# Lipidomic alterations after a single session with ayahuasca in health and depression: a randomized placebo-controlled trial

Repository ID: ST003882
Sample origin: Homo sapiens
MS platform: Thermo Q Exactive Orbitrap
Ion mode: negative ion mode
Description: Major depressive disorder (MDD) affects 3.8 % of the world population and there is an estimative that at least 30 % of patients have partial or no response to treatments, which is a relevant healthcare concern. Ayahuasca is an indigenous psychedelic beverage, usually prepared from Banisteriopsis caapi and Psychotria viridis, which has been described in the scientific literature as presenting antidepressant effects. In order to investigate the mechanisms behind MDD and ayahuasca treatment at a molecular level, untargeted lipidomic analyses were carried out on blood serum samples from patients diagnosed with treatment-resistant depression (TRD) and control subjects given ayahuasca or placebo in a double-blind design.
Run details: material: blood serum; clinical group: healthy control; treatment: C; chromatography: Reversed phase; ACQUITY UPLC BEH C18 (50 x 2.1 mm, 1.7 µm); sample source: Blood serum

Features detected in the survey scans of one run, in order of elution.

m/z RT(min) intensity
189.9795 3.40 7.1e4
329.0217 3.40 7.0e4
552.9705 3.40 6.7e4
373.8976 3.42 2.9e5
176.9810 3.42 1.7e5
426.8527 3.42 1.0e5
118.0412 3.42 9.7e4
478.9844 3.42 9.4e4
414.8728 3.42 8.6e4
452.8595 3.42 8.3e4
184.0103 3.42 8.0e4
178.9508 3.42 7.8e4
418.9130 3.42 6.7e4
303.0226 3.42 6.2e4
375.9956 3.43 3.8e5
365.0314 3.43 2.6e5
203.9909 3.43 1.8e5
279.9179 3.43 9.7e4
226.1452 3.43 6.5e4
256.9582 3.43 6.5e4
217.0171 3.44 2.0e5
189.0074 3.44 1.6e5
380.0052 3.44 1.2e5
395.9826 3.44 1.2e5
220.0108 3.44 9.6e4
212.9285 3.44 7.9e4
427.0020 3.44 7.6e4
494.9405 3.44 7.5e4
345.1555 3.44 7.4e4
418.9546 3.44 7.2e4
450.8809 3.44 6.7e4
344.9990 3.45 2.8e5
264.9462 3.45 2.0e5
442.0202 3.45 1.3e5
159.0149 3.45 1.0e5
112.0016 3.45 8.9e4
188.0053 3.45 7.3e4
334.9701 3.45 6.9e4
188.8976 3.47 2.3e5
256.9195 3.47 1.6e5
428.9151 3.47 1.4e5
344.0386 3.47 1.3e5
222.9765 3.47 1.2e5
406.9361 3.47 9.3e4
315.9160 3.47 9.1e4
523.0206 3.47 9.1e4
363.0078 3.47 7.8e4
235.9209 3.47 7.3e4
493.3388 3.47 7.3e4
188.9719 3.47 7.2e4
366.8860 3.48 3.3e5
194.9558 3.48 2.6e5
209.9342 3.48 2.4e5
289.9086 3.48 1.6e5
237.9506 3.48 1.2e5
392.8928 3.48 1.2e5
457.9987 3.48 1.1e5
131.0614 3.48 9.9e4
468.8368 3.48 9.7e4
279.0392 3.48 8.0e4
376.9436 3.48 7.3e4
315.9354 3.48 7.2e4
201.0164 3.49 1.6e5
125.8996 3.49 9.7e4
175.0976 3.49 8.1e4
318.9951 3.50 3.0e5
201.0620 3.50 8.7e4
299.1499 3.50 8.7e4
390.9138 3.51 2.3e5
127.0764 3.51 7.2e4
425.0403 3.51 6.9e4
231.0873 3.51 6.8e4
390.2944 3.53 8.6e4
599.0068 3.54 1.1e5
412.9373 3.54 9.2e4
472.9170 3.54 8.9e4
217.0202 3.54 8.3e4
113.0245 3.54 7.3e4
184.0103 3.54 6.1e4
125.9000 3.55 1.4e5
543.2842 3.55 9.1e4
184.0980 3.55 7.7e4
301.1293 3.55 6.4e4
550.8400 3.56 9.2e4
145.0870 3.56 7.9e4
357.1920 3.56 6.9e4
116.0799 3.56 6.1e4
221.9994 3.57 1.2e5
125.0432 3.57 9.6e4
127.8974 3.57 7.2e4
818.5861 3.57 6.9e4
294.9429 3.57 6.8e4
512.8390 3.57 6.6e4
273.1345 3.59 8.0e4
274.8789 3.59 7.1e4
375.1660 3.59 6.7e4
172.9619 3.59 6.1e4
287.9116 3.60 3.3e5
190.8946 3.60 1.5e5
364.9283 3.60 1.4e5
136.8630 3.60 1.1e5
259.1190 3.60 7.2e4
114.9364 3.60 6.6e4
197.0204 3.60 6.5e4
225.7955 3.60 6.1e4
271.1190 3.61 7.4e4
122.0248 3.61 6.0e4
381.0323 3.64 7.0e4
220.0108 3.65 7.1e4
412.8740 3.66 1.3e5
123.0565 3.66 7.5e4
328.9590 3.67 2.8e5
279.9184 3.67 8.7e4
173.1043 3.67 6.7e4
146.9727 3.68 9.2e4
201.0352 3.68 7.8e4
818.5877 3.68 6.5e4
470.8286 3.68 6.5e4
216.9191 3.70 1.8e5
305.2486 3.70 9.5e4
146.9187 3.70 7.1e4
127.8974 3.70 6.3e4
314.8734 3.71 7.3e4
303.1450 3.71 7.1e4
334.9929 3.71 6.9e4
491.2458 3.71 6.7e4
507.3540 3.71 6.2e4
568.9479 3.72 1.0e5
149.0608 3.72 9.8e4
469.8854 3.73 2.5e5
345.1555 3.73 6.8e4
225.1134 3.73 6.8e4
201.0180 3.74 6.2e4
543.2972 3.76 7.5e4
194.9400 3.76 7.5e4
290.1692 3.76 6.4e4
315.9274 3.77 4.0e5
293.9457 3.77 8.5e4
442.0198 3.77 6.6e4
444.2625 3.78 8.7e4
271.1190 3.78 6.9e4
301.1657 3.78 6.6e4
258.9164 3.78 6.3e4
127.0765 3.78 6.1e4
125.8999 3.79 1.2e5
444.8637 3.79 9.3e4
301.0778 3.79 8.6e4
433.9551 3.81 1.5e5
452.2945 3.81 7.4e4
142.9099 3.81 7.3e4
351.2206 3.81 6.9e4
149.0094 3.81 6.3e4
442.8667 3.83 1.7e5
385.9705 3.83 1.6e5
146.9720 3.83 1.2e5
217.0903 3.83 1.1e5
141.0626 3.83 1.1e5
290.9061 3.83 1.1e5
471.8827 3.83 7.2e4
141.0115 3.84 2.3e5
348.8756 3.84 2.1e5
125.9000 3.84 1.3e5
347.8782 3.84 9.7e4
367.8858 3.86 7.0e4
274.8793 3.86 6.6e4
286.9509 3.87 7.9e4
253.1444 3.87 7.3e4
249.1497 3.87 7.0e4
145.0870 3.88 7.5e4
136.9360 3.88 6.9e4
217.0869 3.89 1.3e5
534.8204 3.91 6.5e4
315.9353 3.91 6.1e4
221.8004 3.92 8.9e4
376.9440 3.92 6.3e4
470.8282 3.93 7.5e4
257.1030 3.93 7.1e4
295.9203 3.94 2.1e5
365.8887 3.94 1.7e5
161.0455 3.94 9.1e4
436.8586 3.94 8.2e4
229.1079 3.94 7.7e4
396.1463 3.94 6.7e4
141.0261 3.94 6.1e4
491.2461 3.95 6.8e4
290.1693 3.95 6.4e4
251.1482 3.95 6.1e4
512.8385 3.98 9.0e4
117.0558 3.98 8.2e4
327.2542 3.98 6.2e4
131.0350 3.98 6.1e4
141.0116 3.99 2.5e5
254.9067 3.99 6.9e4
351.2209 4.00 3.0e5
337.2361 4.00 2.5e5
371.1707 4.00 6.5e4
413.2219 4.02 1.1e5
255.1239 4.02 9.3e4
216.9859 4.02 7.4e4
310.9565 4.02 7.0e4
274.8793 4.02 6.6e4
235.9209 4.02 6.4e4
141.0115 4.03 2.4e5
216.9192 4.03 1.3e5
540.3219 4.03 7.9e4
217.1082 4.04 9.0e4
129.0194 4.04 7.6e4
375.1661 4.04 7.4e4
230.9345 4.04 6.5e4
394.9032 4.05 6.7e4
141.0262 4.05 6.6e4
114.9364 4.05 6.1e4
431.2285 4.06 7.7e4
381.3372 4.06 6.7e4
418.9548 4.06 6.3e4
257.1032 4.08 6.0e4
141.0626 4.10 1.0e5
654.8078 4.10 7.6e4
358.9512 4.10 7.1e4
149.0094 4.13 6.4e4
139.0231 4.13 6.2e4
226.1451 4.13 6.2e4
215.1652 4.14 6.7e4
245.1032 4.14 6.4e4
270.2523 4.15 6.9e4
282.9485 4.16 6.9e4
230.0281 4.16 6.2e4
186.1137 4.18 8.6e4
216.9154 4.19 8.1e4
243.1602 4.19 7.5e4
452.8734 4.20 6.5e4
457.9981 4.20 6.2e4
125.9003 4.21 1.1e5
225.1134 4.21 7.7e4
314.8735 4.21 7.7e4
470.8853 4.21 7.2e4
259.1187 4.21 6.1e4
142.9098 4.22 7.3e4
235.9209 4.24 8.8e4
255.1239 4.24 7.8e4
184.0981 4.24 6.2e4
301.0777 4.25 9.4e4
494.8281 4.25 8.8e4
183.0047 4.25 6.8e4
125.9000 4.26 1.2e5
197.0204 4.26 6.3e4
283.1554 4.27 6.8e4
139.0071 4.27 6.6e4
279.9181 4.29 1.7e5
111.0200 4.29 7.4e4
256.9581 4.29 6.9e4
122.0248 4.29 6.8e4
141.0120 4.30 2.3e5
490.2498 4.30 6.7e4
188.0354 4.31 1.4e5
381.0328 4.32 7.7e4
548.2565 4.32 7.3e4
415.1974 4.32 7.1e4
332.8839 4.33 7.4e4
331.1766 4.33 6.1e4
471.2817 4.35 7.4e4
624.2360 4.35 6.8e4
375.2025 4.35 6.3e4
225.1495 4.36 8.8e4
223.7984 4.37 1.3e5
376.8916 4.37 9.3e4
225.7959 4.37 7.8e4
231.0874 4.37 6.8e4
139.0231 4.37 6.4e4
149.0607 4.37 6.3e4
618.2986 4.38 7.4e4
112.0016 4.38 6.8e4
291.0076 4.40 6.5e4
363.2519 4.41 2.9e5
431.2290 4.41 7.7e4
171.0663 4.41 6.9e4
377.2365 4.42 2.6e5
572.8049 4.42 1.1e5
113.0609 4.42 8.6e4
361.1869 4.42 7.4e4
125.9004 4.43 1.0e5
452.0723 4.43 7.3e4
229.1080 4.45 6.5e4
221.9994 4.46 8.0e4
142.9098 4.46 6.1e4
278.0007 4.47 2.8e5
276.9430 4.47 1.0e5
240.9455 4.47 6.9e4
194.9281 4.47 6.3e4
378.0585 4.49 6.1e4
293.9456 4.51 8.1e4
145.0870 4.51 7.7e4
396.8765 4.51 6.3e4
437.2759 4.52 7.3e4
358.9460 4.52 7.0e4
253.1445 4.52 6.9e4
147.0134 4.52 6.9e4
334.9927 4.52 6.5e4
357.1921 4.52 6.5e4
397.9311 4.52 6.2e4
130.9922 4.53 1.6e5
146.9729 4.53 1.3e5
256.9581 4.53 6.2e4
418.9131 4.54 8.0e4
257.1032 4.54 7.2e4
331.1765 4.54 6.3e4
298.2468 4.54 6.3e4
123.0565 4.56 8.4e4
332.8839 4.56 8.4e4
117.0558 4.56 7.4e4
146.9720 4.57 1.3e5
381.0325 4.57 7.8e4
320.9971 4.57 7.4e4
389.0767 4.57 7.3e4
451.8755 4.57 6.7e4
285.2073 4.57 6.7e4
172.1063 4.57 6.5e4
127.0765 4.57 6.4e4
197.0203 4.57 6.3e4
301.1292 4.58 7.0e4
182.9887 4.58 6.5e4
141.0113 4.59 2.5e5
141.0244 4.61 1.3e5
313.2387 4.61 6.1e4
213.1136 4.61 6.1e4
140.9734 4.62 1.3e5
112.0016 4.62 9.1e4
403.1974 4.62 6.4e4
137.0246 4.64 8.7e4
183.0047 4.66 8.6e4
219.9992 4.66 7.8e4
387.2027 4.66 7.5e4
193.0870 4.66 6.9e4
189.0074 4.66 6.4e4
534.8205 4.66 6.2e4
283.1917 4.67 7.3e4
842.5910 4.67 7.0e4
428.9150 4.67 6.5e4
146.9721 4.68 1.3e5
376.8916 4.68 9.1e4
550.8401 4.68 8.8e4
357.1921 4.68 8.4e4
257.1031 4.68 7.5e4
245.1032 4.68 7.2e4
448.8464 4.68 6.6e4
127.8973 4.69 7.3e4
375.2750 4.69 7.1e4
654.8084 4.69 6.8e4
184.0980 4.69 6.5e4
147.9702 4.69 6.3e4
540.3216 4.70 2.3e5
818.5882 4.70 1.5e5
490.2502 4.70 9.1e4
142.0122 4.70 9.1e4
452.0726 4.70 6.5e4
140.9718 4.72 1.3e5
146.9599 4.72 1.2e5
125.9001 4.72 1.1e5
165.0409 4.72 9.1e4
431.2287 4.72 7.7e4
157.9941 4.72 7.3e4
167.0714 4.72 6.0e4
146.9612 4.73 9.6e4
122.0248 4.73 6.8e4
141.0113 4.74 2.7e5
457.9984 4.74 8.6e4
194.9400 4.75 7.4e4
249.1497 4.75 7.0e4
216.9860 4.77 6.4e4
256.9580 4.77 6.3e4
301.1657 4.78 7.2e4
141.0613 4.79 1.3e5
172.1062 4.82 6.2e4
175.0976 4.83 7.9e4
257.2396 4.84 8.3e4
396.1467 4.84 7.5e4
452.0726 4.84 7.2e4
216.9186 4.85 1.2e5
290.9062 4.85 7.1e4
229.1079 4.85 6.5e4
139.0231 4.85 6.1e4
113.0608 4.86 9.9e4
187.1340 4.86 9.4e4
154.9505 4.86 7.5e4
145.0870 4.86 7.2e4
343.1762 4.86 6.8e4
415.2337 4.86 6.5e4
125.9000 4.88 1.1e5
241.1810 4.88 1.0e5
389.1820 4.88 8.3e4
217.1081 4.88 8.0e4
332.8840 4.88 7.7e4
253.1446 4.88 6.4e4
113.0245 4.88 6.1e4
221.8003 4.89 7.9e4
319.0339 4.89 7.1e4
866.5891 4.89 6.0e4
364.9283 4.90 1.0e5
478.9343 4.90 7.1e4
550.8400 4.90 6.5e4
